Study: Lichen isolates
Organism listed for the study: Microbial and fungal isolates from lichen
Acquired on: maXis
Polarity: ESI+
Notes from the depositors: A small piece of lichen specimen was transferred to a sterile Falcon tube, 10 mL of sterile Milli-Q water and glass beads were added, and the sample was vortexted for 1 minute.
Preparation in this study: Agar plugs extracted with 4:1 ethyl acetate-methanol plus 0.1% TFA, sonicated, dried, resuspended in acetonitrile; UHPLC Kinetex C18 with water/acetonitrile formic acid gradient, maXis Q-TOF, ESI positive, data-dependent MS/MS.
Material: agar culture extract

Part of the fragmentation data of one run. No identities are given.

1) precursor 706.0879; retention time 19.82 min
mass_to_charge = np.array([59.9845,162.1164,178.1678,226.9464,265.9604,337.1387,453.3449,561.4850,562.4886,563.4982,565.4879,566.8891,568.8044,569.9153,685.6465,702.5447,703.4433,704.4744])
intensity = np.array([467,421,614,541,467,458,421,467,641,971,431,449,467,412,577,421,999,431])

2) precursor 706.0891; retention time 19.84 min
mass_to_charge = np.array([146.1169,148.9660,185.1363,226.9523,261.1143,267.1802,335.1722,430.9112,503.3007,539.2296,563.5010,564.4998,566.8818,671.4596,702.4579,702.4995,703.4557,703.5470])
intensity = np.array([500,568,558,500,500,529,509,705,529,509,793,578,627,588,803,921,999,656])

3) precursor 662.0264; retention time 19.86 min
mass_to_charge = np.array([158.9628,192.0789,215.1558,252.8701,263.1309,268.2774,305.2958,310.2905,319.1848,393.9905,439.1995,440.2120,482.9615,523.4737,524.4656,584.9503,593.3237,607.3879])
intensity = np.array([758,806,773,725,693,967,983,758,677,725,999,661,677,870,967,677,693,919])

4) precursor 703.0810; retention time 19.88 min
mass_to_charge = np.array([217.0510,226.9503,244.9262,277.1513,357.2737,362.9209,415.2510,430.9222,441.1308,476.1910,480.8303,504.2299,561.4896,572.2352,599.8889,700.0033,700.4855,700.5739])
intensity = np.array([534,999,415,514,465,406,495,950,445,406,445,613,702,603,425,613,583,761])

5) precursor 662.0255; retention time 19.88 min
mass_to_charge = np.array([142.9577,146.1125,216.9166,217.1030,247.0610,247.1611,271.1860,309.2861,401.9409,439.2012,467.1958,523.4701,524.6625,525.3281,607.4245,621.1255,642.7555,659.5396])
intensity = np.array([709,534,616,859,662,593,755,534,569,999,557,859,557,569,651,616,627,639])

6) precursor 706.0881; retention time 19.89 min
mass_to_charge = np.array([184.9446,226.9520,299.2643,320.1031,387.2361,393.2098,401.3229,430.9145,498.9143,561.4909,562.5018,563.5145,564.5114,651.8616,703.4605,703.4924,703.6572,704.5231])
intensity = np.array([431,779,523,422,385,394,449,999,404,449,633,633,440,413,495,715,404,816])

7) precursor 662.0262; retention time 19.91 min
mass_to_charge = np.array([183.7856,185.1203,186.1205,223.9761,226.9472,243.9652,327.0887,351.2322,383.9189,441.2775,442.8796,495.2693,503.2435,523.4646,526.3582,528.1357,569.5641,645.3348])
intensity = np.array([546,546,474,505,999,525,494,474,556,505,505,896,515,597,556,618,556,638])

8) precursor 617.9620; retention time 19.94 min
mass_to_charge = np.array([129.9831,133.9851,173.0753,174.0834,218.2371,234.1348,239.9269,243.9436,265.9659,341.0113,345.9041,357.1539,411.0782,483.8453,579.3491,614.4592,616.1411,616.3149])
intensity = np.array([899,566,466,610,555,544,511,999,500,444,455,622,511,555,500,444,477,566])

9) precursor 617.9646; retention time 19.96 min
mass_to_charge = np.array([118.1203,167.0140,173.0768,226.9523,242.9254,246.0549,261.1951,304.1639,312.8755,351.2938,379.9182,420.2776,537.9147,542.6455,561.4739,611.8530,615.1379,615.5692])
intensity = np.array([643,547,534,985,534,671,547,534,671,657,534,794,999,575,547,616,534,534])

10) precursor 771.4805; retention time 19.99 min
mass_to_charge = np.array([133.9827,158.9662,226.9526,228.9609,237.2164,291.1079,362.9239,428.2148,430.9165,497.0188,498.9008,566.8855,633.3269,634.8853,638.9771,709.4204,733.4882,737.0055])
intensity = np.array([93,176,999,89,102,91,224,91,318,99,254,277,93,114,99,104,119,123])

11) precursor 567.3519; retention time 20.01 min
mass_to_charge = np.array([65.0294,158.9623,159.9650,160.9580,226.9503,226.9764,243.2350,264.9441,294.9419,300.2653,318.9818,348.3236,362.9276,363.9249,420.1787,430.9132,431.9143,503.3510])
intensity = np.array([85,322,77,79,759,139,113,85,151,89,77,97,999,83,81,340,79,77])

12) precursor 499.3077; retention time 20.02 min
mass_to_charge = np.array([90.9775,142.9667,150.9613,158.9643,226.8191,226.9509,227.9531,294.9418,330.2367,362.9237,363.9338,430.9117,437.2069,455.3052,456.3228,483.3064,496.8296,497.2531])
intensity = np.array([54,59,47,96,54,999,47,168,45,279,63,146,49,126,78,63,110,47])
